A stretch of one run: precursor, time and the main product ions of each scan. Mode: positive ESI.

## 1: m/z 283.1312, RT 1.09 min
strong (>30%): 151.062
medium (5-30%): 86.012 110.035 112.037 113.040 114.089 116.020 134.100 136.018 137.045 138.048 139.088 146.073 151.035 152.061 153.038 153.062 172.094 177.009 177.118 178.097 209.130 221.168

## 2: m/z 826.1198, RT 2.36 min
strong (>30%): 188.072 622.027
medium (5-30%): 138.053 167.038 167.085 168.065 186.079 189.077 204.087 205.097 206.093 213.027 274.097 307.156 621.919 623.031
weak (<5%): 118.085 132.081 146.066 159.085 211.065 252.059 265.097 367.158 377.145 614.155 621.779 637.218

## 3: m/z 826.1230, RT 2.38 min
strong (>30%): 188.070 622.029
medium (5-30%): 138.050 148.062 168.068 189.071 197.051 204.083 205.096 265.096 274.096 366.143 621.953 623.029
weak (<5%): 98.058 117.093 144.085 146.061 173.094 206.108 621.886 622.966 624.037

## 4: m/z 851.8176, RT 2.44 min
strong (>30%): 204.088 274.095 292.105 366.139
medium (5-30%): 91.040 122.065 126.057 138.056 163.061 168.066 184.055 186.076 197.045 205.093 214.077 229.155 230.152 256.080 275.087 281.111 322.138 334.087 367.146 411.106 528.199 535.154 657.228 690.259

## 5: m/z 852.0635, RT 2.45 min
strong (>30%): 204.085 274.093 292.100 366.134
medium (5-30%): 138.055 163.067 168.066 179.033 188.078 197.047 205.095 215.061 226.073 229.152 256.076 275.094 293.110 367.118 367.148 622.032 657.244
weak (<5%): 91.040 231.167 348.063 358.158 528.179 528.226 659.234

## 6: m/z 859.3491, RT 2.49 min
strong (>30%): 163.060 204.086 366.138 704.349
medium (5-30%): 138.056 145.049 168.066 169.072 173.093 186.076 205.087 274.094 274.142 292.102 325.112 367.149 454.214 501.270 528.190 532.257 535.246 705.352 706.353
weak (<5%): 126.054 139.058 431.205 432.217 690.262

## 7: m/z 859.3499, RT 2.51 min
strong (>30%): 163.060 204.086 366.140 704.345
medium (5-30%): 138.054 145.050 164.064 168.065 173.093 186.076 205.093 274.140 325.113 367.139 454.217 454.719 501.268 528.192 532.264 535.244 535.749 690.243 705.351
weak (<5%): 174.095 431.218 533.267 706.350 852.301

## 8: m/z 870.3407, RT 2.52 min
strong (>30%): 163.061 173.093 204.087 366.143 704.358
medium (5-30%): 145.049 168.064 169.070 174.095 186.082 205.085 274.141 325.115 347.098 367.142 454.213 471.184 481.164 528.190 529.201 532.268 690.248 705.354 706.388 726.322 727.189 727.332 852.338

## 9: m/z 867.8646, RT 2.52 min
strong (>30%): 163.062 204.087 366.142 704.353
medium (5-30%): 138.054 145.050 173.092 174.077 205.089 274.093 274.131 325.109 347.096 367.145 454.217 509.148 528.195 529.208 532.268 535.243 546.767 690.248 697.805 705.363 708.301 726.323 727.337 852.259

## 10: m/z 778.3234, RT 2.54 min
strong (>30%): 163.060 173.092 204.087 704.349
medium (5-30%): 126.056 138.054 145.049 168.065 186.077 205.089 274.143 366.140 367.143 501.265 532.261 705.361
weak (<5%): 127.039 325.116 329.183 431.219 454.217 502.273 528.196 529.201 533.261 690.248 706.357 735.340

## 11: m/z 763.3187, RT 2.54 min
strong (>30%): 163.060 204.087
medium (5-30%): 126.054 138.054 145.050 168.064 173.092 174.094 186.077 205.086 274.140 295.100 329.186 366.138 431.213 501.266 528.186 532.267 704.347 705.350
weak (<5%): 127.039 139.062 164.066 366.104 367.150 368.140 661.235 690.247

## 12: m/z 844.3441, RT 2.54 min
strong (>30%): 163.061 204.086 366.141 704.344
medium (5-30%): 127.040 138.051 145.050 164.062 168.064 173.095 186.076 205.092 241.071 274.138 295.096 325.117 431.215 454.216 528.198 532.254 535.240 690.239 705.345 822.288
weak (<5%): 126.054 501.268 704.273 707.387

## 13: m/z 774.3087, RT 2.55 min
strong (>30%): 163.060 173.091 204.087 366.141 704.341
medium (5-30%): 126.056 127.040 138.056 145.047 168.068 174.094 186.077 274.139 295.098 324.131 501.272 528.187 532.264 705.346
weak (<5%): 144.063 145.029 205.090 431.212 502.273 533.262 546.735 632.287 726.322

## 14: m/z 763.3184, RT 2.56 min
strong (>30%): 163.059 173.092 204.087 704.343
medium (5-30%): 138.056 145.049 168.065 186.078 274.144 295.103 329.185 366.142 367.143 431.210 501.266 528.190 532.261 705.347 735.342
weak (<5%): 126.055 127.041 164.064 205.090 228.133 241.070 290.136 454.223 502.277

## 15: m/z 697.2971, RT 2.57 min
strong (>30%): 186.072 204.087
medium (5-30%): 84.046 109.028 126.056 138.056 168.065 173.088 185.079 204.058 209.059 213.122 214.125 274.106 274.140 298.072 316.048 316.075 317.086 324.139 329.180 366.140 368.097 368.125 431.214 501.270 502.275 532.277

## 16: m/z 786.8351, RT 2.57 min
strong (>30%): 163.064 204.086
medium (5-30%): 85.028 126.044 145.041 168.064 173.094 186.073 205.089 228.141 243.098 246.159 274.145 308.107 324.141 325.109 329.182 366.136 368.126 422.211 503.286 528.190 532.267 704.290 704.350 705.364 726.324 735.326

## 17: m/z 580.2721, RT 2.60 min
strong (>30%): 213.122
medium (5-30%): 101.074 116.070 175.086 181.095 185.096 191.084 209.099 212.102 214.128 222.088 240.063 240.099 241.101 269.134 282.115 306.103 346.103 351.133 369.163
weak (<5%): 128.081 186.025 195.077 231.086 239.087 241.045 353.693 397.186

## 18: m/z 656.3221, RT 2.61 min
strong (>30%): 187.142 215.139
medium (5-30%): 127.037 145.052 148.080 163.038 163.057 181.088 188.146 211.146 213.117 216.144 230.166 231.174 257.146 259.108 280.127 307.103 313.183 328.113 332.091 341.170 345.094 372.196 387.051 396.183 410.224 412.144

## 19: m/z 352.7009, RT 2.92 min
strong (>30%): 136.062 220.118
medium (5-30%): 113.073 140.068 141.064 146.058 158.086 159.114 175.088 185.083 202.113 207.079 221.122 276.172
weak (<5%): 84.083 100.052 127.084 130.086 137.059 156.076 157.105 162.065 187.111 191.086 209.099 243.134 271.200 291.179

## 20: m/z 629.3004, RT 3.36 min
strong (>30%): 213.124
medium (5-30%): 96.044 101.068 116.069 181.053 190.044 214.125 219.072 227.141 230.115 275.137 279.127 289.162 292.204 409.174 411.191 428.200 490.216 539.237 612.287
weak (<5%): 166.088 207.072 215.145 241.084 325.167 352.087 389.196 390.120

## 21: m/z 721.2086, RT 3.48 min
strong (>30%): 162.055 190.050 208.061
medium (5-30%): 97.032 109.029 127.040 136.034 146.061 163.057 187.057 190.021 191.057 192.065 204.105 209.062 270.076 274.094 298.071 316.082 317.078 334.095 336.109 352.102 426.663 493.281 495.287
weak (<5%): 262.054 668.359

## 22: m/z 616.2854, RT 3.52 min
strong (>30%): 147.044 177.056
medium (5-30%): 145.031 163.038 178.058 180.100 204.102 211.142 213.122 216.121 217.127 220.095 234.132 265.153 268.077 275.176 289.157 291.167 308.151 308.198 400.229 437.206 441.182 454.227 470.243 532.247 562.250 616.289

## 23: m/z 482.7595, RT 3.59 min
strong (>30%): 177.054 187.144 215.137 220.097 308.197 322.213
medium (5-30%): 145.030 163.040 178.057 188.145 209.081 234.101 237.126 251.136 290.189 291.169 305.186 309.201 323.218 425.210 426.220
weak (<5%): 120.083 216.141 281.154 292.170 328.214 466.235 467.215

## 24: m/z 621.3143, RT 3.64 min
strong (>30%): 177.055 477.991 540.004 558.018
medium (5-30%): 116.070 125.991 207.061 220.117 263.138 264.143 265.151 269.150 279.137 295.168 313.177 323.158 331.953 333.204 351.957 361.195 393.971 413.982 415.978 455.987 475.990 478.983 541.006 542.013

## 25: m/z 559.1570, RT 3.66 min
strong (>30%): 162.055
medium (5-30%): 146.056 163.057 177.056 190.051 208.060 251.149 269.151 316.085
weak (<5%): 116.072 148.036 151.075 171.110 187.146 191.052 192.054 209.089 213.117 220.059 229.157 244.081 262.072 279.134 305.168 311.175 315.147 327.170 395.314

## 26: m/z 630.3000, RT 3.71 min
strong (>30%): 147.042 177.054 234.113
medium (5-30%): 129.072 146.060 150.094 172.120 175.059 180.101 181.048 184.075 189.164 198.111 204.105 207.064 213.118 216.122 227.123 235.111 292.203 303.171 304.173 400.227 401.236 418.241 468.252 546.250 630.293

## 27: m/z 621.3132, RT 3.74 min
strong (>30%): 477.988 540.006 558.014
medium (5-30%): 116.073 120.080 177.055 178.057 204.971 231.115 263.134 274.115 279.139 289.942 293.153 295.168 313.175 331.163 331.182 331.959 351.960 353.960 393.973 413.981 415.969 455.992 475.991 478.989 541.022

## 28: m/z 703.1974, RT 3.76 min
strong (>30%): 162.056 190.050 208.060
medium (5-30%): 116.071 127.038 146.058 163.059 174.055 191.053 192.066 207.066 209.063 213.123 214.079 232.057 250.070 253.117 262.070 270.082 298.074 300.085 316.084 334.091 336.102 352.107 353.099 438.234 439.245

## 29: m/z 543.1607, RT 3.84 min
strong (>30%): 146.059
medium (5-30%): 147.062 162.055 174.055 192.063 208.057 297.227
weak (<5%): 110.072 127.039 138.052 147.043 153.085 170.070 175.056 177.054 190.050 204.108 206.122 211.137 213.121 217.086 226.064 235.108 239.167 253.194 257.153 264.085 279.212

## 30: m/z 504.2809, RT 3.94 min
strong (>30%): 213.161 228.048
medium (5-30%): 102.091 112.085 116.072 120.074 134.096 143.123 145.034 149.103 154.068 155.084 157.130 162.056 171.115 177.060 207.067 215.137 217.139 231.116 241.149 249.136 255.179 256.032 331.075 416.267 462.262 504.281

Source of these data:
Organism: Mus musculus
MS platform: maXis
Preparation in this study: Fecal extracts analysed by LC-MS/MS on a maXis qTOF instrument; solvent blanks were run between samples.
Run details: time: 24 hours; treatment: antibiotics (ampicillin, vancomycin, neomycin, metronidazole) and bile acid gavage; material: feces; method: maXis qTOF, LC-MS/MS
Data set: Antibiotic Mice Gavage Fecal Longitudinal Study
